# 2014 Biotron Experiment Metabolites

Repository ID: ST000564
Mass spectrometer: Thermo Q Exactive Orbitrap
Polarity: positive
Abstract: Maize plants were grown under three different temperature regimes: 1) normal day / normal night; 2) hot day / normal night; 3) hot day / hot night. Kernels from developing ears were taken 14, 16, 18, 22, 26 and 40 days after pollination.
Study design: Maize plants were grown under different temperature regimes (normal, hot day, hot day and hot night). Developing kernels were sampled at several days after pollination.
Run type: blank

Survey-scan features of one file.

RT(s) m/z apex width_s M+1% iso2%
1013 113.0462 4.0e4 6 - -
1014 101.0443 1.3e5 15 - -
1014 818.6334 7.2e4 27 60 -
1014 762.5906 1.9e5 131 - -
1014 96.0563 1.9e5 35 - -
1014 126.0776 1.2e5 6 - -
1014 135.0919 9.9e4 21 - -
1014 161.0823 7.2e4 19 - -
1014 101.0500 5.6e4 8 - -
1014 155.1181 5.1e4 14 - -
1014 114.1030 4.6e4 6 - -
1014 795.0685 7.9e4 9 94 -
1014 82.0272 6.9e4 26 - -
1014 114.0666 5.4e4 3 - -
1014 128.0821 5.4e4 14 - -
1014 184.0734 4.2e4 3 - -
1014 96.0814 4.2e4 2 - -
1014 759.2229 3.9e4 8 - -
1015 101.0826 1.5e5 20 - -
1015 136.1123 7.6e4 22 - -
1015 105.0545 7.0e4 21 - -
1015 98.9847 5.9e4 4 - -
1015 101.0935 4.7e4 13 - -
1015 185.0823 3.9e4 4 - -
1015 810.5972 4.9e5 82 - -
1015 789.6137 3.4e5 129 - -
1015 102.0667 3.1e5 23 - -
1015 146.9805 2.9e5 37 - -
1015 125.0712 2.5e5 297 - -
1015 813.6843 1.1e5 135 - -
1015 164.1183 9.4e4 48 - -
1015 757.5571 9.1e4 24 - -
1015 98.0970 7.9e4 21 - -
1015 548.4167 6.9e4 6 - -
1015 168.1134 6.8e4 22 - -
1015 154.0612 5.6e4 7 - -
1015 100.0876 4.4e4 10 - -
1015 120.0560 3.4e5 26 - -
1015 212.1186 3.3e5 188 19 -
1015 108.0813 3.2e5 25 - -
1015 138.1029 2.7e5 35 - -
1015 148.0870 2.2e5 23 - -
1015 534.4195 8.6e4 6 - -
1015 160.0870 8.5e4 10 - -
1015 176.1184 7.3e4 6 - -
1015 175.0980 6.4e4 10 - -
1015 159.0919 6.0e4 3 - -
1015 119.0900 5.6e4 16 - -
1015 112.0955 4.8e4 20 - -
1015 159.0668 4.7e4 2 - -
1015 158.0715 4.5e4 6 - -
1016 100.0512 7.5e4 33 - -
1016 94.0657 3.2e5 30 - -
1016 132.0035 3.0e5 23 - -
1016 848.5383 1.2e5 34 - -
1016 520.4029 6.3e4 6 - -
1016 758.2221 6.1e4 14 - -
1016 213.1135 5.5e4 6 - -
1016 769.5598 5.4e4 6 - -
1016 164.0933 4.9e4 7 - -
1016 231.1245 4.3e4 2 - -
1016 589.4242 3.9e4 2 - -
1016 511.3424 4.3e5 8 31 -
1016 547.4132 1.6e5 8 - -
1016 123.0557 6.9e4 4 - -
1016 98.0800 6.1e4 6 - -
1016 781.0548 5.8e4 6 - -
1016 233.1510 5.5e4 35 - -
1016 142.0613 4.2e4 6 - -
1017 122.0967 2.0e5 22 - -
1017 126.0776 1.0e5 3 - -
1017 163.0979 9.0e4 27 - -
1017 94.0532 6.2e4 6 - -
1017 177.1136 5.8e4 11 - -
1017 843.6415 5.6e4 8 - -
1017 129.0662 8.2e4 24 - -
1017 151.0980 8.0e4 75 - -
1017 140.1072 7.4e4 26 - -
1017 728.5585 4.5e4 10 - -
1017 240.2321 4.3e4 5 - -
1017 207.1243 9.0e4 99 - -
1017 152.1184 8.4e4 30 - -
1017 174.1028 6.1e4 12 - -
1017 421.2660 5.8e4 1 - -
1017 153.1025 5.6e4 26 - -
1018 110.5222 3.0e5 13 - -
1018 89.0716 1.3e5 9 - -
1018 76.0765 9.8e4 23 - -
1018 793.5590 4.5e4 4 - -
1018 88.0763 3.9e5 79 - -
1018 84.0449 1.3e5 3 - -
1018 140.0820 1.3e5 93 - -
1018 100.1126 1.0e5 21 - -
1018 74.0972 3.7e5 23 - -
1018 130.5335 2.6e5 26 - -
1018 811.6043 2.1e5 80 - -
1018 102.0685 2.1e5 22 - -
1018 139.0980 1.5e5 32 - -
1018 876.5689 1.1e5 36 48 -
1018 76.0401 6.2e4 3 - -
